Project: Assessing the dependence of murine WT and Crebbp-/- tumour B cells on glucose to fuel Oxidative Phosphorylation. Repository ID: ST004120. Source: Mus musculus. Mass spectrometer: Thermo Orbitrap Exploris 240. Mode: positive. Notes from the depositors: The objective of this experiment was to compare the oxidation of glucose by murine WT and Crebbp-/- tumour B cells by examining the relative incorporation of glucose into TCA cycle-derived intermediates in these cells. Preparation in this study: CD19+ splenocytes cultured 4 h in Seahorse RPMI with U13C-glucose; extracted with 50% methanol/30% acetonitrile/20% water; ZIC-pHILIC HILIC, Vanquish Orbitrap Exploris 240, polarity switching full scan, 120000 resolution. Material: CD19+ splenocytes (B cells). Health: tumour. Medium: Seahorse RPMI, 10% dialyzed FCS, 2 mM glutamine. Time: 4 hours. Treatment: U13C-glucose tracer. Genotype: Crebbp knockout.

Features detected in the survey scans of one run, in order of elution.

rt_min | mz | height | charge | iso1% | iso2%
8.59 | 401.248 | 2.0e5 | - | - | -
8.59 | 461.139 | 1.5e5 | - | - | -
8.59 | 316.162 | 1.1e5 | - | - | -
8.59 | 315.301 | 1.0e5 | - | - | -
8.59 | 332.149 | 7.5e4 | - | - | -
8.59 | 206.102 | 7.3e4 | - | - | -
8.59 | 317.154 | 6.9e4 | - | - | -
8.59 | 269.248 | 6.4e4 | - | - | -
8.59 | 227.164 | 6.4e4 | - | - | -
8.59 | 235.000 | 5.7e4 | - | - | -
8.60 | 250.051 | 9.5e5 | 1 | 9 | -
8.60 | 447.161 | 1.4e5 | - | - | -
8.60 | 183.102 | 6.7e4 | - | - | -
8.60 | 211.169 | 5.9e4 | - | - | -
8.60 | 89.071 | 5.4e4 | - | - | -
8.60 | 289.140 | 5.2e4 | - | - | -
8.62 | 110.071 | 7.2e4 | - | - | -
8.62 | 122.081 | 6.0e4 | - | - | -
8.62 | 397.686 | 5.8e4 | - | - | -
8.62 | 202.107 | 5.2e4 | - | - | -
8.63 | 667.344 | 1.2e5 | - | - | -
8.63 | 355.012 | 1.1e5 | - | - | -
8.63 | 357.009 | 8.4e4 | - | - | -
8.63 | 804.779 | 6.4e4 | - | - | -
8.65 | 889.122 | 2.3e5 | 1 | 25 | -
8.65 | 600.284 | 7.2e4 | - | - | -
8.67 | 193.095 | 1.2e5 | - | - | -
8.67 | 339.621 | 1.0e5 | - | - | -
8.67 | 228.037 | 8.7e4 | - | - | -
8.67 | 216.066 | 8.0e4 | - | - | -
8.68 | 489.115 | 3.2e5 | 1 | 15 | -
8.68 | 205.082 | 3.1e5 | 1 | 18 | 26
8.68 | 103.087 | 2.4e5 | - | - | -
8.68 | 889.456 | 1.8e5 | - | - | -
8.68 | 291.069 | 1.5e5 | - | - | -
8.68 | 98.071 | 1.1e5 | - | - | -
8.68 | 667.093 | 1.0e5 | 2 | 72 | -
8.68 | 666.842 | 9.4e4 | - | - | -
8.68 | 560.079 | 6.7e4 | - | - | -
8.68 | 195.138 | 6.5e4 | - | - | -
8.70 | 511.733 | 1.3e5 | 2 | 55 | -
8.70 | 343.165 | 7.1e4 | - | - | -
8.71 | 888.788 | 1.5e5 | 1 | 73 | -
8.71 | 610.232 | 1.5e5 | - | - | -
8.71 | 656.253 | 1.3e5 | 1 | 32 | -
8.71 | 298.097 | 8.1e4 | - | - | -
8.71 | 494.132 | 7.0e4 | - | - | -
8.71 | 565.096 | 5.9e4 | - | - | -
8.71 | 421.174 | 5.8e4 | - | - | -
8.71 | 615.249 | 5.4e4 | - | - | -
8.73 | 231.098 | 4.3e5 | 1 | 12 | -
8.73 | 406.189 | 3.4e5 | 2 | 31 | -
8.73 | 403.158 | 1.4e5 | - | - | -
8.73 | 502.728 | 1.0e5 | - | - | -
8.73 | 804.922 | 6.1e4 | - | - | -
8.73 | 212.033 | 5.6e4 | - | - | -
8.75 | 95.061 | 9.4e5 | - | - | -
8.75 | 118.086 | 7.0e5 | - | - | -
8.75 | 405.200 | 3.9e5 | - | - | -
8.75 | 397.184 | 1.5e5 | - | - | -
8.75 | 431.073 | 1.4e5 | - | - | -
8.75 | 275.091 | 9.8e4 | - | - | -
8.75 | 866.609 | 7.6e4 | - | - | -
8.75 | 442.186 | 6.6e4 | - | - | -
8.76 | 325.043 | 2.5e5 | - | - | -
8.76 | 128.954 | 6.6e4 | - | - | -
8.76 | 238.107 | 6.6e4 | - | - | -
8.76 | 352.042 | 5.5e4 | - | - | -
8.76 | 256.059 | 5.5e4 | - | - | -
8.76 | 335.158 | 5.5e4 | - | - | -
8.78 | 330.060 | 1.9e5 | - | - | -
8.78 | 139.018 | 1.9e5 | - | - | -
8.78 | 290.035 | 1.2e5 | - | - | -
8.78 | 402.155 | 1.0e5 | - | - | -
8.78 | 347.025 | 8.1e4 | - | - | -
8.79 | 255.065 | 1.0e5 | - | - | -
8.79 | 406.203 | 8.1e4 | - | - | -
8.79 | 162.929 | 6.0e4 | - | - | -
8.79 | 212.139 | 5.6e4 | - | - | -
8.81 | 191.066 | 9.3e4 | - | - | -
8.81 | 320.075 | 7.6e4 | - | - | -
8.81 | 635.088 | 7.1e4 | - | - | -
8.83 | 194.085 | 8.9e5 | - | - | -
8.83 | 301.081 | 2.0e5 | 1 | 23 | -
8.83 | 187.108 | 1.3e5 | - | - | -
8.83 | 630.071 | 9.9e4 | - | - | -
8.83 | 262.103 | 9.6e4 | - | - | -
8.83 | 250.094 | 8.3e4 | - | - | -
8.83 | 866.684 | 7.5e4 | - | - | -
8.83 | 176.092 | 7.0e4 | - | - | -
8.83 | 618.123 | 6.6e4 | - | - | -
8.83 | 210.107 | 5.5e4 | - | - | -
8.83 | 274.057 | 5.1e4 | - | - | -
8.84 | 118.086 | 6.6e5 | - | - | -
8.84 | 614.109 | 4.4e5 | 1 | 21 | 26
8.84 | 619.126 | 3.4e5 | 1 | 16 | 17
8.84 | 97.991 | 2.8e5 | - | - | -
8.84 | 613.106 | 2.3e5 | - | - | -
8.84 | 641.108 | 1.2e5 | - | - | -
8.84 | 631.136 | 1.1e5 | - | - | -
8.84 | 261.121 | 8.7e4 | - | - | -
8.84 | 636.153 | 8.3e4 | - | - | -
8.84 | 276.119 | 7.9e4 | - | - | -
8.84 | 96.957 | 6.5e4 | - | - | -
8.84 | 630.133 | 5.7e4 | - | - | -
8.84 | 122.006 | 5.3e4 | - | - | -
8.86 | 608.089 | 2.8e5 | 1 | 23 | 16
8.86 | 212.044 | 2.1e5 | - | - | -
8.86 | 636.091 | 1.4e5 | 1 | 30 | 28
8.86 | 625.116 | 8.7e4 | - | - | -
8.86 | 611.100 | 7.4e4 | 1 | 38 | -
8.87 | 123.040 | 2.1e5 | 1 | 13 | -
8.87 | 241.031 | 1.6e5 | - | - | -
8.89 | 370.176 | 5.7e4 | - | - | -
8.90 | 159.088 | 5.0e5 | - | - | -
8.90 | 92.071 | 1.1e5 | - | - | -
8.90 | 527.996 | 5.5e4 | - | - | -
8.92 | 212.090 | 3.9e5 | - | - | -
8.92 | 486.281 | 1.0e5 | - | - | -
8.92 | 146.980 | 5.9e4 | - | - | -
8.92 | 358.126 | 5.3e4 | - | - | -
8.93 | 118.086 | 7.0e5 | - | - | -
8.93 | 455.036 | 3.2e5 | 1 | 27 | 13
8.93 | 241.049 | 1.6e5 | - | - | -
8.93 | 506.014 | 1.3e5 | - | - | -
8.93 | 104.072 | 7.4e4 | - | - | -
8.93 | 640.128 | 5.9e4 | - | - | -
8.93 | 465.984 | 5.8e4 | - | - | -
8.95 | 450.019 | 6.3e5 | 1 | 13 | 9
8.95 | 234.109 | 2.2e5 | - | - | -
8.95 | 432.050 | 1.6e5 | - | - | -
8.95 | 472.001 | 1.5e5 | - | - | -
8.95 | 120.066 | 1.4e5 | - | - | -
8.95 | 128.082 | 1.1e5 | - | - | -
8.95 | 491.033 | 9.7e4 | - | - | -
8.95 | 661.107 | 8.5e4 | - | - | -
8.95 | 855.067 | 6.7e4 | - | - | -
8.95 | 507.010 | 6.4e4 | - | - | -
8.95 | 860.083 | 6.1e4 | - | - | -
8.95 | 511.031 | 5.3e4 | - | - | -
8.97 | 477.018 | 8.7e4 | - | - | -
8.97 | 165.102 | 6.4e4 | - | - | -
8.97 | 406.222 | 5.7e4 | - | - | -
8.98 | 236.115 | 1.2e6 | 1 | 26 | -
8.98 | 142.026 | 1.2e6 | - | - | -
8.98 | 238.122 | 4.4e5 | - | - | -
8.98 | 235.112 | 1.3e5 | - | - | -
8.98 | 182.129 | 6.2e4 | - | - | -
8.98 | 240.123 | 5.4e4 | - | - | -
9.00 | 357.123 | 2.4e5 | - | - | -
9.00 | 185.990 | 2.0e5 | - | - | -
9.00 | 591.038 | 1.6e5 | - | - | -
9.00 | 301.147 | 5.9e4 | - | - | -
9.00 | 391.061 | 5.7e4 | - | - | -
9.00 | 611.012 | 5.6e4 | - | - | -
9.01 | 95.061 | 9.6e5 | - | - | -
9.01 | 450.213 | 8.4e5 | 1 | 27 | 17
9.01 | 569.056 | 4.3e5 | 1 | 16 | 16
9.01 | 447.203 | 2.9e5 | 1 | 34 | -
9.01 | 205.022 | 1.2e5 | - | - | -
9.01 | 241.986 | 9.1e4 | - | - | -
9.01 | 445.196 | 6.5e4 | - | - | -
9.01 | 596.055 | 6.4e4 | - | - | -
9.01 | 326.997 | 5.7e4 | - | - | -
9.01 | 227.200 | 5.4e4 | - | - | -
9.03 | 574.073 | 2.1e5 | 1 | 33 | 54
9.03 | 221.000 | 2.1e5 | - | - | -
9.03 | 327.009 | 1.9e5 | - | - | -
9.03 | 375.096 | 1.8e5 | - | - | -
9.03 | 262.103 | 1.4e5 | - | - | -
9.03 | 449.210 | 1.3e5 | - | - | -
9.03 | 364.994 | 1.2e5 | - | - | -
9.03 | 516.115 | 9.9e4 | - | - | -
9.03 | 342.975 | 7.9e4 | - | - | -
9.03 | 362.019 | 6.7e4 | - | - | -
9.03 | 732.057 | 5.6e4 | - | - | -
9.04 | 164.008 | 6.6e5 | - | - | -
9.04 | 343.012 | 4.4e5 | - | - | -
9.04 | 466.021 | 4.0e5 | - | - | -
9.04 | 710.075 | 2.3e5 | - | - | -
9.04 | 635.153 | 1.8e5 | - | - | -
9.04 | 325.092 | 1.8e5 | - | - | -
9.04 | 446.034 | 1.7e5 | - | - | -
9.04 | 603.031 | 1.3e5 | - | - | -
9.04 | 730.049 | 1.3e5 | - | - | -
9.04 | 851.094 | 1.2e5 | - | - | -
9.04 | 212.107 | 9.3e4 | - | - | -
9.04 | 198.124 | 9.3e4 | - | - | -
9.04 | 856.111 | 6.6e4 | - | - | -
9.04 | 279.159 | 6.0e4 | - | - | -
9.04 | 438.379 | 5.9e4 | - | - | -
9.04 | 468.017 | 5.4e4 | - | - | -
9.04 | 241.180 | 5.2e4 | - | - | -
9.06 | 565.084 | 1.0e6 | 1 | 11 | 4
9.06 | 305.027 | 8.5e5 | 1 | 6 | -
9.06 | 118.086 | 7.3e5 | - | - | -
9.06 | 212.101 | 5.1e5 | - | - | -
9.06 | 446.047 | 4.9e5 | - | - | -
9.06 | 212.089 | 4.9e5 | - | - | -
9.06 | 706.103 | 4.6e5 | 1 | 17 | -
